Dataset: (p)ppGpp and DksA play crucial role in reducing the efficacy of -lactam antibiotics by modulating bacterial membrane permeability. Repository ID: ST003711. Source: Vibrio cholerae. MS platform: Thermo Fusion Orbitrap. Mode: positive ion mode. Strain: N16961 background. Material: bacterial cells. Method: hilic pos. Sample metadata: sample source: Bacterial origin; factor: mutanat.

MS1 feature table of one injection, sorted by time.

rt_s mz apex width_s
93 620.4418 1.2e4 12
93 454.6051 1.2e4 14
93 378.6753 1.2e4 12
93 528.5378 1.1e4 14
93 120.9664 1.1e4 18
93 134.0812 8.4e3 12
93 622.4391 7.5e3 9
93 692.3771 7.5e3 12
93 490.5481 7.2e3 12
93 694.3741 7.2e3 14
93 435.6451 6.8e3 11
93 456.6025 6.6e3 14
93 690.3803 6.6e3 11
93 119.0604 6.2e3 12
93 271.8059 5.9e3 14
95 313.2140 3.4e4 23
95 394.6493 3.1e4 16
95 484.5559 2.3e4 14
95 396.6466 2.3e4 18
95 562.4829 1.3e4 14
95 371.3157 1.2e4 44
95 391.2844 1.1e4 23
95 421.6685 1.1e4 14
95 466.5845 1.1e4 18
95 485.2577 1.0e4 37
95 721.5064 9.8e3 16
95 347.7357 9.5e3 14
95 537.2600 8.8e3 14
95 175.1329 8.7e3 35
95 365.7072 8.7e3 14
95 449.3487 8.4e3 18
95 992.1023 8.0e3 12
95 495.6010 7.1e3 12
95 678.4008 6.9e3 7
95 548.5065 6.1e3 11
95 696.3714 5.6e3 9
95 282.2792 5.0e3 25
95 273.8032 5.0e3 7
95 142.0350 5.0e3 12
95 332.8943 4.8e3 9
96 336.6907 5.7e4 18
96 260.7609 4.9e4 18
96 410.6233 3.4e4 16
96 338.6880 3.3e4 18
96 470.5791 2.4e4 18
96 367.2381 2.3e4 35
96 122.9246 1.9e4 27
96 560.4858 1.8e4 14
96 139.9147 1.8e4 16
96 472.5765 1.8e4 14
96 350.3265 1.6e4 59
96 488.5508 1.5e4 14
96 340.6855 1.3e4 19
96 289.7772 1.1e4 12
96 437.6422 9.9e3 14
96 345.7385 9.7e3 12
96 632.4212 8.5e3 11
96 511.5747 8.2e3 11
96 636.4157 8.1e3 12
96 419.6711 8.0e3 9
96 600.4732 8.0e3 11
96 505.1834 7.8e3 14
96 645.4636 7.3e3 11
96 708.3503 6.4e3 7
96 116.0166 6.4e3 35
96 530.5351 6.3e3 14
96 280.1624 5.6e3 28
96 287.2217 5.5e3 27
96 676.4032 5.4e3 11
96 364.3422 5.0e3 14
96 286.8028 4.4e3 9
96 990.1047 4.3e3 9
98 262.7580 5.1e4 20
98 114.8939 3.8e4 27
98 320.7167 3.3e4 20
98 192.1594 2.7e4 21
98 186.8283 2.4e4 20
98 322.7140 2.0e4 20
98 287.7798 1.8e4 14
98 408.6261 1.7e4 16
98 69.0449 1.7e4 11
98 116.8910 1.6e4 20
98 188.8252 1.5e4 18
98 546.5090 1.3e4 16
98 213.8473 1.3e4 14
98 452.6078 1.3e4 14
98 80.0208 9.7e3 14
98 556.4912 7.6e3 11
98 283.2246 7.3e3 18
98 439.6398 7.2e3 16
98 108.0557 6.9e3 21
98 423.6656 6.9e3 12
98 359.9835 6.3e3 32
98 170.0964 5.8e3 39
98 302.7456 5.6e3 16
98 701.4096 4.7e3 11
100 838.6434 2.4e4 9
100 861.5696 2.1e4 7
100 859.5724 2.0e4 7
100 836.6466 1.8e4 9
100 296.1354 1.7e4 21
100 297.0583 1.7e4 30
100 880.5023 1.6e4 7
100 857.5755 1.6e4 7
100 845.5959 1.6e4 7
100 866.5252 1.4e4 7
100 843.5989 1.3e4 9
100 882.4996 1.3e4 9
100 863.5672 1.2e4 11
100 887.4547 1.2e4 7
100 885.4577 1.2e4 18
100 903.4288 1.2e4 7
100 841.6019 1.2e4 9
100 862.5308 1.1e4 11
100 883.4604 8.5e3 9
100 922.3613 8.0e3 14
100 269.0995 7.3e3 23
100 901.4316 6.9e3 14
100 402.2124 6.8e3 28
100 337.3143 6.7e3 30
100 818.3593 6.7e3 37
100 436.2543 6.5e3 28
100 196.1445 6.2e3 16
100 115.0754 5.9e3 55
100 354.2258 5.9e3 23
100 394.3470 5.1e3 20
100 199.1692 4.9e3 48
100 273.1671 4.3e3 11
102 796.7846 5.9e4 7
102 798.7817 5.7e4 7
102 779.8497 4.8e4 9
102 794.7875 4.2e4 7
102 817.7142 3.8e4 7
102 771.8611 3.5e4 7
102 800.7789 3.4e4 7
102 819.7111 3.1e4 7
102 136.0618 3.1e4 28
102 815.7171 3.0e4 7
102 840.6406 2.5e4 9
102 781.8468 2.3e4 5
102 801.7399 2.2e4 5
102 792.7903 2.0e4 5
102 821.7085 2.0e4 7
102 757.8841 2.0e4 5
102 802.7760 1.9e4 5
102 822.6693 1.8e4 7
102 842.6377 1.4e4 7
102 813.7197 1.4e4 5
102 159.1129 1.3e4 23
102 663.4538 1.2e4 43
102 490.2647 1.1e4 32
102 864.5279 1.1e4 16
102 681.4838 1.0e4 27
102 247.0939 9.1e3 11
102 320.2878 8.6e3 37
102 878.5050 8.2e3 12
102 430.2437 8.1e3 28
102 225.1962 7.6e3 34
102 381.2174 6.4e3 14
102 556.2752 6.4e3 20
102 368.2416 5.7e3 34
102 131.1180 5.2e3 16
102 759.2226 4.2e3 20
103 750.9316 4.9e4 11
103 122.0813 2.6e4 30
103 760.9172 2.5e4 11
103 736.9548 1.4e4 7
103 534.2909 8.9e3 30
103 150.1125 8.8e3 30
103 167.1179 8.7e3 11
103 285.0983 8.5e3 12
103 100.1122 7.5e3 32
103 117.1023 7.4e3 53
103 118.0863 7.2e3 30
103 215.1254 7.0e3 20
103 564.3381 6.9e3 30
103 502.2437 6.7e3 23
103 448.2544 6.2e3 20
103 480.2805 5.9e3 30
103 306.2429 5.8e3 23
103 158.0812 5.7e3 18
103 158.0965 5.5e3 43
103 100.0758 4.9e3 28
103 99.0805 4.7e3 37
103 293.1748 4.7e3 28
105 734.9926 2.5e4 72
105 736.9893 1.6e4 70
105 111.0554 1.4e4 30
105 894.0051 1.1e4 9
105 738.9872 1.1e4 67
105 897.0003 9.3e3 7
105 892.0076 8.1e3 9
105 576.9840 7.6e3 25
105 109.0761 6.5e3 48
105 685.2035 5.7e3 25
105 112.0506 5.1e3 27
107 130.1591 1.8e4 64
107 113.1074 1.7e4 53
107 94.0322 1.1e4 9
107 575.9850 1.1e4 7
